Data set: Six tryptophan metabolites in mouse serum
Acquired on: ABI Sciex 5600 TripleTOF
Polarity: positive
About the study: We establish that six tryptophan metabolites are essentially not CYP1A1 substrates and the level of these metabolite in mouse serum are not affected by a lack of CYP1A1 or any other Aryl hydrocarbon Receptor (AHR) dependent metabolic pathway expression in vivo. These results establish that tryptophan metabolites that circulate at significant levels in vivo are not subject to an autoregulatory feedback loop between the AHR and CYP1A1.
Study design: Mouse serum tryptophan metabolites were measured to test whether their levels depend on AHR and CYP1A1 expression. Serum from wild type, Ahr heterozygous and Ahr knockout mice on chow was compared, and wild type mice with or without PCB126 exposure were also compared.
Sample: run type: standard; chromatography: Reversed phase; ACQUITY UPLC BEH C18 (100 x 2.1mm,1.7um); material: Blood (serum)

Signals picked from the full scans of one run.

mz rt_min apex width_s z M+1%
294.8609 5.40 1.3e2 31 - -
139.9869 5.40 8.6e1 28 - -
158.0012 5.40 7.6e1 16 - -
90.4888 5.40 4.8e1 31 - -
215.1243 5.44 2.5e2 21 - -
191.9375 5.44 1.2e2 16 - -
309.1312 5.44 1.2e2 21 - -
386.1450 5.44 9.7e1 18 - -
199.0969 5.44 9.3e1 13 - -
286.9199 5.44 9.0e1 21 - -
134.0810 5.44 8.8e1 31 - -
101.9638 5.44 8.0e1 49 - -
371.3179 5.44 7.7e1 41 - -
140.9952 5.44 6.3e1 67 - -
123.0538 5.44 5.2e1 13 - -
332.0930 5.48 6.6e1 28 - -
351.1005 5.48 6.2e1 41 - -
349.0624 5.48 3.6e1 13 - -
55.0056 5.53 1.4e2 28 - -
195.1029 5.53 9.7e1 23 - -
216.1010 5.53 9.7e1 21 - -
371.1037 5.53 7.1e1 36 - -
235.1691 5.53 5.9e1 60 - -
69.0166 5.53 3.5e1 10 - -
257.1458 5.57 1.5e2 23 - -
273.0954 5.57 1.5e2 23 - -
172.9546 5.57 3.6e1 23 - -
97.9979 5.57 3.3e1 21 - -
256.0824 5.61 9.3e1 16 - -
229.1423 5.61 7.8e1 54 - -
274.0943 5.61 6.9e1 10 - -
416.3720 5.61 6.7e1 18 - -
77.9984 5.61 6.7e1 88 - -
177.0906 5.61 6.5e1 65 - -
219.1736 5.61 6.5e1 26 - -
204.0985 5.61 6.2e1 21 - -
139.0745 5.61 5.8e1 31 - -
296.8605 5.61 5.7e1 18 - -
191.0658 5.61 3.4e1 21 - -
275.1625 5.66 6.0e1 31 - -
182.9847 5.66 3.6e1 23 - -
309.2031 5.70 2.6e2 36 - -
301.0756 5.70 8.0e1 47 - -
279.1593 5.70 7.7e1 23 - -
128.1063 5.70 7.3e1 13 - -
187.9247 5.70 5.5e1 21 - -
185.9237 5.70 3.5e1 18 - -
301.1417 5.74 9.6e1 36 - -
327.0813 5.74 5.6e1 21 - -
265.1062 5.74 5.6e1 26 - -
69.0096 5.74 5.1e1 16 - -
303.1421 5.79 7.4e1 10 - -
169.0864 5.79 7.2e1 41 - -
363.0728 5.79 5.2e1 16 - -
536.1622 5.79 5.2e1 26 - -
437.2350 5.83 1.1e3 8 - -
460.3124 5.83 2.3e2 13 - -
288.9189 5.87 1.1e2 16 - -
131.1161 5.87 7.1e1 26 - -
253.9068 5.87 6.7e1 39 - -
215.0885 5.87 6.4e1 21 - -
211.0948 5.87 6.0e1 41 - -
332.2792 5.87 5.7e1 21 - -
109.9442 5.87 5.6e1 36 - -
91.0538 5.87 4.7e1 62 - -
83.0600 5.87 4.0e1 47 - -
275.8877 5.92 1.8e2 26 - -
253.1804 5.92 1.5e2 23 - -
245.0794 5.92 1.4e2 18 - -
519.1400 5.92 9.8e1 44 - -
102.0909 5.92 9.2e1 16 - -
269.1333 5.92 7.9e1 18 - -
267.1202 5.92 6.8e1 34 - -
307.8622 5.92 6.6e1 21 - -
52.0053 5.92 5.6e1 161 - -
293.8539 5.96 1.5e2 70 - -
205.0860 5.96 1.3e2 28 - -
305.1570 5.96 1.3e2 18 - -
159.1133 5.96 9.6e1 16 - -
171.1484 5.96 8.1e1 13 - -
191.0658 5.96 8.1e1 16 - -
109.9424 5.96 8.0e1 36 - -
177.9153 5.96 4.2e1 23 - -
88.0752 5.96 2.9e1 39 - -
234.0972 6.00 5.8e1 52 - -
221.1534 6.00 4.5e1 21 - -
155.1079 6.00 3.2e1 34 - -
341.0926 6.05 1.2e2 34 - -
197.0785 6.05 8.0e1 23 - -
292.1022 6.05 7.5e1 39 - -
139.1123 6.05 6.7e1 16 - -
274.0923 6.05 5.8e1 36 - -
56.1550 6.05 5.8e1 80 - -
332.2808 6.05 5.7e1 26 - -
187.9225 6.05 5.0e1 78 - -
353.1573 6.05 3.4e1 34 - -
275.1594 6.09 3.6e2 21 - -
185.1143 6.09 1.8e2 16 - -
157.0835 6.09 5.7e1 39 - -
193.0834 6.13 1.1e2 21 - -
365.1339 6.13 6.3e1 39 - -
169.1213 6.13 4.3e1 26 - -
193.1210 6.13 4.2e1 67 - -
167.1049 6.17 1.5e2 13 - -
279.0971 6.17 1.3e2 16 - -
253.1402 6.17 1.2e2 23 - -
136.0611 6.17 1.1e2 16 - -
296.8625 6.17 8.5e1 8 - -
251.1274 6.17 6.4e1 28 - -
137.0602 6.17 5.4e1 23 - -
249.1850 6.22 1.6e2 52 1 24
183.0739 6.22 1.5e2 13 - -
281.1345 6.22 1.5e2 16 - -
536.1673 6.22 1.3e2 13 - -
313.9071 6.22 1.2e2 34 - -
384.2553 6.22 9.2e1 10 - -
261.1301 6.22 9.0e1 54 - -
387.5757 6.22 8.3e1 23 - -
263.8993 6.22 7.6e1 18 - -
209.0787 6.22 6.7e1 36 - -
177.0531 6.22 5.0e1 54 - -
332.0951 6.26 9.4e1 52 - -
351.0987 6.26 7.7e1 52 - -
181.9278 6.26 4.5e1 52 - -
111.0797 6.26 3.3e1 23 - -
436.3429 6.30 1.1e2 23 - -
125.9856 6.30 8.0e1 78 - -
153.0917 6.30 6.4e1 23 - -
285.1305 6.30 5.6e1 39 - -
311.1490 6.30 5.5e1 18 - -
115.9388 6.30 4.0e1 39 - -
280.0961 6.35 4.5e1 16 - -
253.1055 6.35 4.4e1 36 - -
195.1223 6.35 3.9e1 16 - -
184.8847 6.35 3.7e1 31 - -
188.9362 6.35 2.6e1 13 - -
225.9120 6.39 5.7e1 28 - -
142.9892 6.39 2.2e1 16 - -
233.0989 6.43 4.1e1 36 - -
301.0753 6.48 5.7e1 31 - -
142.9595 6.48 5.5e1 23 - -
185.1145 6.52 2.9e2 10 - -
257.1457 6.52 1.2e2 10 - -
245.0787 6.52 1.2e2 96 - -
303.8806 6.52 7.9e1 23 - -
207.0995 6.52 7.8e1 31 - -
135.9270 6.52 7.1e1 18 - -
185.9240 6.52 6.2e1 23 - -
303.1423 6.52 5.7e1 39 - -
141.0921 6.52 5.0e1 16 - -
295.1542 6.52 4.9e1 31 - -
197.1163 6.52 4.8e1 13 - -
219.8972 6.52 4.2e1 28 - -
117.9573 6.52 4.2e1 34 - -
263.9019 6.52 4.1e1 18 - -
291.8616 6.52 3.9e1 18 - -
161.0111 6.52 3.8e1 13 - -
275.8922 6.56 1.3e2 26 - -
241.8824 6.56 1.1e2 18 - -
371.0998 6.56 9.3e1 75 - -
181.0832 6.56 8.7e1 47 - -
356.2795 6.56 8.5e1 70 - -
239.1273 6.56 8.4e1 39 - -
140.9904 6.56 7.0e1 18 - -
245.8940 6.56 6.8e1 16 - -
237.1092 6.56 6.7e1 13 - -
127.0753 6.56 5.2e1 28 - -
223.9071 6.56 4.8e1 16 - -
383.9758 6.56 4.8e1 26 - -
79.9955 6.56 2.9e1 18 - -
239.0887 6.61 4.1e2 16 - -
323.1594 6.61 7.8e1 26 - -
223.1325 6.61 6.3e1 18 - -
279.1580 6.61 4.5e1 16 - -
394.3033 6.61 4.5e1 21 - -
279.8619 6.61 4.0e1 39 - -
349.0614 6.61 2.9e1 23 - -
314.1492 6.61 2.8e1 18 - -
355.1093 6.65 1.6e2 16 - -
209.1146 6.65 6.1e1 39 - -
121.0643 6.65 6.1e1 62 - -
285.2808 6.65 4.6e1 26 - -
237.8657 6.65 4.5e1 21 - -
375.8513 6.69 1.6e2 10 - -
295.8521 6.69 1.6e2 16 - -
123.0801 6.69 1.4e2 13 - -
150.1272 6.69 1.2e2 39 - -
62.8657 6.69 1.2e2 26 - -
437.2366 6.69 1.1e2 18 - -
191.9346 6.69 9.4e1 23 - -
384.2496 6.69 8.9e1 18 - -
158.0955 6.69 8.6e1 23 - -
351.1036 6.69 8.5e1 28 - -
199.0938 6.69 8.3e1 21 - -
69.0442 6.69 6.8e1 47 - -
186.1157 6.69 4.9e1 18 - -
56.9415 6.69 4.1e1 75 - -
309.1303 6.74 6.1e1 28 - -
53.9392 6.74 4.3e1 18 - -
294.8631 6.78 7.0e1 41 - -
205.0599 6.78 5.4e1 18 - -
213.1456 6.82 8.3e1 18 - -
269.1389 6.82 5.3e1 18 - -
183.1006 6.82 4.0e1 49 - -
204.0984 6.87 6.2e1 75 - -
296.8632 6.87 5.8e1 23 - -
241.1045 6.91 2.4e2 16 - -
251.1246 6.91 7.8e1 36 - -
234.0966 6.91 6.8e1 31 - -
69.0115 6.91 5.9e1 36 - -
178.1220 6.91 5.3e1 70 - -
226.9115 6.91 4.3e1 31 - -
88.0749 6.91 4.1e1 26 - -
445.1196 6.91 3.9e1 16 - -
109.1007 6.95 9.7e2 13 - -
167.1044 6.95 9.4e2 10 - -
318.1663 6.95 1.9e2 8 - -
323.1464 6.95 9.6e1 26 - -
209.9430 6.95 9.1e1 85 - -
267.1204 6.95 9.1e1 21 - -
274.0921 6.95 8.2e1 16 - -
240.0923 6.95 6.3e1 47 - -
253.9100 6.95 5.8e1 26 - -
139.0754 6.95 5.0e1 10 - -
151.1117 6.95 3.9e1 28 - -
123.0978 6.99 4.1e1 18 - -
55.0077 7.04 2.2e2 218 - -
271.1516 7.04 1.2e2 16 - -
237.1117 7.04 5.3e1 16 - -
158.0959 7.04 4.4e1 26 - -
187.9259 7.04 4.2e1 28 - -
68.0114 7.08 1.1e3 702 - -
199.1306 7.08 3.4e2 13 - -
303.8851 7.08 1.0e2 54 - -
226.9500 7.08 6.5e1 49 - -
56.0494 7.08 5.7e1 16 - -
386.1554 7.08 5.3e1 23 - -
288.9243 7.08 3.1e1 18 - -
273.1674 7.12 7.6e2 13 1 17
251.1866 7.12 9.2e1 18 - -
229.1408 7.17 1.7e2 23 - -
329.1571 7.17 1.0e2 62 - -
249.1100 7.17 8.1e1 85 - -
610.1818 7.17 6.1e1 28 - -
56.9640 7.17 3.7e1 23 - -
225.9131 7.17 3.6e1 26 - -
353.1154 7.17 2.7e1 18 - -
348.8864 7.21 1.1e2 16 - -
305.1570 7.21 7.7e1 70 - -
153.0922 7.21 6.6e1 31 - -
280.0965 7.21 5.7e1 18 - -
70.9909 7.21 4.9e1 41 - -
210.9421 7.21 4.8e1 31 - -
252.1575 7.25 8.6e1 10 - -
140.9882 7.25 7.0e1 26 - -
165.0899 7.25 3.3e1 21 - -
140.0677 7.30 6.8e2 453 - -
299.1496 7.30 2.9e2 13 - -
211.0953 7.30 1.9e2 16 - -
135.0803 7.30 1.6e2 18 - -
307.8634 7.30 5.5e1 70 - -
201.0892 7.30 3.9e1 21 - -
56.1551 7.34 5.9e1 98 - -
187.0709 7.34 5.8e1 39 - -
253.1041 7.34 3.2e1 28 - -
679.5545 7.38 5.3e2 10 - -
183.0728 7.38 7.2e1 13 - -
219.1743 7.38 5.7e1 65 - -
97.9995 7.38 4.6e1 65 - -
199.0939 7.43 2.5e2 23 - -
144.0658 7.43 4.0e1 41 - -
285.1316 7.47 2.1e2 16 - -
257.1486 7.47 1.7e2 16 - -
167.9171 7.47 1.3e2 70 - -
241.8842 7.47 1.2e2 57 - -
185.9232 7.47 9.0e1 26 - -
281.1355 7.47 8.0e1 39 - -
311.1497 7.47 6.8e1 31 - -
167.0702 7.47 6.2e1 23 - -
265.1063 7.47 6.0e1 21 - -
239.1620 7.47 5.7e1 23 - -
134.0817 7.47 4.9e1 26 - -
157.9666 7.51 3.7e1 39 - -
336.1301 7.56 1.2e2 26 - -
237.1115 7.56 6.8e1 26 - -
127.0399 7.56 6.1e1 21 - -
243.8841 7.56 5.2e1 18 - -
181.9273 7.56 2.9e1 16 - -
394.3017 7.60 1.2e2 16 - -
291.8642 7.60 6.4e1 18 - -
221.1155 7.60 5.2e1 36 - -
142.9611 7.60 4.5e1 28 - -
386.1504 7.64 4.5e1 18 - -
457.2664 7.69 6.7e1 18 - -
356.2823 7.69 6.6e1 21 - -
87.9235 7.69 3.7e1 83 - -
218.2112 7.73 4.9e2 10 - -
179.1069 7.73 1.2e2 18 - -
197.1163 7.73 5.7e1 39 - -
178.1239 7.73 5.6e1 23 - -
123.9651 7.73 3.2e1 39 - -
234.0991 7.77 8.3e1 26 - -
267.1199 7.77 8.0e1 23 - -
165.0884 7.77 5.0e1 23 - -
190.9329 7.81 3.3e2 482 - -
257.1449 7.81 2.6e2 28 - -
269.1346 7.81 1.1e2 16 - -
209.1167 7.81 1.1e2 34 - -
223.0955 7.81 1.0e2 62 - -
303.8863 7.81 1.0e2 21 - -
285.8834 7.81 8.5e1 26 - -
393.2110 7.81 8.0e1 21 - -
295.1555 7.81 6.6e1 21 - -
343.8388 7.81 6.6e1 23 - -
359.2024 7.81 4.9e1 13 - -
321.1314 7.86 7.3e2 16 - -
299.1492 7.86 3.3e2 10 - -
236.1677 7.86 2.5e2 73 - -
393.2981 7.86 1.6e2 28 - -
253.9098 7.86 1.5e2 10 - -
140.9939 7.86 9.6e1 23 - -
184.9855 7.86 9.4e1 70 - -
327.0783 7.86 8.9e1 57 - -
349.1823 7.86 7.6e1 34 - -
262.8624 7.86 6.6e1 21 - -
480.2774 7.86 6.3e1 18 - -
536.1655 7.90 8.0e1 39 - -
329.1592 7.94 2.6e2 18 - -
161.0963 7.94 1.8e2 13 - -
361.2355 7.94 1.3e2 111 - -
445.1212 7.94 1.2e2 28 - -
249.1839 7.94 9.8e1 34 - -
384.2486 7.94 6.8e1 18 - -
77.9988 7.94 5.5e1 65 - -
187.0699 7.94 4.5e1 18 - -
186.2212 7.99 6.7e2 10 1 8
186.9562 7.99 3.7e2 31 - -
236.9392 7.99 3.0e2 93 - -
348.8853 7.99 2.6e2 13 - -
303.1454 7.99 2.2e2 16 - -
101.9638 7.99 1.6e2 10 - -
275.1643 7.99 1.4e2 21 - -
108.9612 7.99 1.3e2 13 - -
136.0617 7.99 1.1e2 49 - -
293.1380 7.99 9.7e1 13 - -
151.1111 7.99 9.6e1 36 - -
191.9340 7.99 9.6e1 18 - -
53.8439 7.99 9.6e1 91 - -
155.1058 7.99 8.9e1 26 - -
323.1482 7.99 8.5e1 28 - -
436.3463 7.99 7.9e1 13 - -
237.1715 7.99 7.3e1 60 - -
115.9398 7.99 6.1e1 34 - -
177.0911 7.99 5.7e1 41 - -
211.1338 7.99 5.5e1 39 - -
309.1670 7.99 5.0e1 31 - -
341.0952 8.03 2.4e2 28 - -
437.2335 8.03 1.2e2 13 - -
286.9195 8.03 7.3e1 26 - -
70.9904 8.03 6.9e1 16 - -
134.0810 8.03 6.8e1 31 - -
183.0739 8.03 5.5e1 39 - -
68.4951 8.03 3.4e1 18 - -
351.1022 8.07 6.2e1 16 - -
233.0786 8.12 2.6e2 13 - -
229.1409 8.12 1.4e2 16 - -
371.3150 8.12 1.2e2 117 - -
148.9327 8.12 7.4e1 18 - -
125.9628 8.12 6.0e1 26 - -
216.0982 8.12 5.9e1 60 - -
102.0923 8.12 5.7e1 16 - -
181.1215 8.12 5.4e1 21 - -
53.9387 8.12 3.7e1 26 - -
392.2882 8.16 2.9e2 21 - -
414.2690 8.16 2.2e2 18 - -
457.2666 8.16 2.0e2 21 - -
301.1426 8.16 2.0e2 21 - -
160.9617 8.16 1.8e2 16 - -
309.1307 8.16 1.7e2 26 - -
359.2030 8.16 1.7e2 18 - -
263.8976 8.16 1.3e2 23 - -
125.9851 8.16 1.3e2 13 - -
337.1293 8.16 1.3e2 16 - -
193.0821 8.16 1.2e2 23 - -
310.1124 8.16 1.0e2 28 - -
94.9647 8.16 8.7e1 28 - -
307.8597 8.16 6.9e1 18 - -
223.1299 8.16 6.6e1 23 - -
157.9660 8.16 6.2e1 41 - -
219.1741 8.16 5.9e1 28 - -
172.9566 8.16 5.2e1 28 - -
91.0536 8.16 4.2e1 21 - -
202.2162 8.20 8.0e2 8 - -
258.8874 8.20 1.4e2 31 - -
249.1461 8.20 1.2e2 16 - -
125.0949 8.20 1.1e2 23 - -
307.1527 8.20 1.0e2 52 - -
353.1553 8.20 9.2e1 18 - -
267.1232 8.20 8.1e1 31 - -
385.3120 8.20 8.0e1 16 - -
